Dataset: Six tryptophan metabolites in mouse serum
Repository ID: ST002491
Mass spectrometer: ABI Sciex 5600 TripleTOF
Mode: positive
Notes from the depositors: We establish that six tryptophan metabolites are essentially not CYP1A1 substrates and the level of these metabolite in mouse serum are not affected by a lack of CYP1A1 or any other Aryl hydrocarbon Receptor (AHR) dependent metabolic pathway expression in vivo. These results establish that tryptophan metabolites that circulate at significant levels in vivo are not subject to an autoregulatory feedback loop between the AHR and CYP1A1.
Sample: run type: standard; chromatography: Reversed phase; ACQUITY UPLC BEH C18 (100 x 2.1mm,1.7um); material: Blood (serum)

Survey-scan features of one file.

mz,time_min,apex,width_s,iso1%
445.1204,4.71,5.5e1,28,-
193.9187,4.71,3.8e1,18,-
141.0905,4.75,7.2e1,23,-
384.2512,4.75,5.7e1,21,-
172.9765,4.75,4.8e1,26,-
143.0795,4.75,4.8e1,21,-
229.1415,4.75,4.4e1,44,-
177.0542,4.75,4.3e1,34,-
185.0804,4.79,1.6e2,23,-
156.9638,4.79,1.0e2,31,-
285.8822,4.79,8.6e1,28,-
160.9642,4.79,8.2e1,36,-
111.9683,4.79,6.8e1,44,-
102.0908,4.79,6.5e1,70,-
73.9441,4.79,6.1e1,21,-
204.0983,4.79,4.7e1,23,-
384.3110,4.84,2.6e2,21,42
239.0878,4.84,2.4e2,41,-
53.8443,4.84,1.7e2,10,-
207.0623,4.84,1.4e2,31,-
225.0869,4.84,1.1e2,21,-
225.1093,4.84,8.0e1,31,-
286.9217,4.84,6.8e1,34,-
281.0508,4.84,6.0e1,31,-
89.5067,4.84,4.4e1,28,-
130.1593,4.88,2.6e2,10,-
358.2007,4.88,2.0e2,70,-
371.1031,4.88,1.7e2,18,-
313.1438,4.88,1.6e2,52,-
371.3154,4.88,9.5e1,21,-
110.0081,4.88,6.6e1,28,-
159.1134,4.88,5.6e1,70,-
161.0156,4.88,5.5e1,21,-
234.0977,4.88,4.7e1,26,-
139.1126,4.88,4.4e1,26,-
257.2481,4.88,4.0e1,18,-
313.1409,4.92,1.9e2,18,-
386.1509,4.92,1.8e2,16,-
211.0944,4.92,9.0e1,28,-
414.2711,4.92,7.8e1,21,-
183.1011,4.92,7.2e1,34,-
90.5064,4.92,5.9e1,23,-
123.9651,4.92,4.8e1,52,-
127.0747,4.92,4.0e1,21,-
56.9639,4.92,3.6e1,36,-
182.9846,5.01,5.4e1,23,-
121.0642,5.01,3.0e1,26,-
125.9856,5.05,4.8e1,52,-
253.9072,5.05,3.6e1,18,-
115.9389,5.05,3.2e1,31,-
91.0535,5.05,2.9e1,26,-
294.8641,5.10,6.4e1,18,-
108.0804,5.10,5.1e1,52,-
193.0844,5.10,5.0e1,18,-
536.1645,5.10,4.5e1,23,-
117.9597,5.10,3.8e1,26,-
280.0955,5.10,3.6e1,16,-
289.1239,5.14,7.0e1,18,-
276.1216,5.14,5.2e1,28,-
56.0494,5.14,5.1e1,23,-
218.9260,5.14,4.9e1,21,-
134.0812,5.14,3.9e1,28,-
241.8841,5.14,3.6e1,26,-
69.4940,5.14,2.8e1,21,-
74.0597,5.14,2.1e1,23,-
363.1634,5.18,4.0e2,16,-
144.0798,5.18,2.9e2,10,-
191.9350,5.18,1.0e2,23,-
115.0750,5.18,9.6e1,8,-
356.2777,5.18,8.7e1,18,-
207.1009,5.18,8.5e1,18,-
436.3422,5.18,7.7e1,26,-
288.9251,5.18,7.5e1,16,-
359.2039,5.18,7.3e1,31,-
101.9635,5.18,4.1e1,52,-
116.9733,5.18,4.0e1,16,-
188.9372,5.18,3.0e1,21,-
303.8550,5.18,2.9e1,21,-
190.0864,5.22,3.3e2,13,-
327.0773,5.22,5.8e1,52,-
253.1800,5.22,5.6e1,21,-
259.1159,5.22,5.1e1,13,-
215.0877,5.22,4.6e1,23,-
251.1253,5.22,3.7e1,21,-
372.1051,5.22,3.6e1,16,-
244.0580,5.27,1.7e2,10,-
126.9646,5.27,9.9e1,49,-
293.8546,5.27,7.0e1,18,-
301.0759,5.27,6.2e1,47,-
363.0758,5.27,5.7e1,26,-
239.1627,5.27,5.0e1,13,-
55.0076,5.31,1.9e2,34,-
171.0988,5.31,1.9e2,23,-
336.1301,5.31,1.1e2,26,-
125.9650,5.31,4.4e1,49,-
457.2651,5.35,4.4e2,8,-
148.0401,5.35,9.5e1,10,-
195.1002,5.35,7.9e1,73,-
136.1113,5.35,2.9e1,23,-
183.9643,5.40,7.6e1,26,-
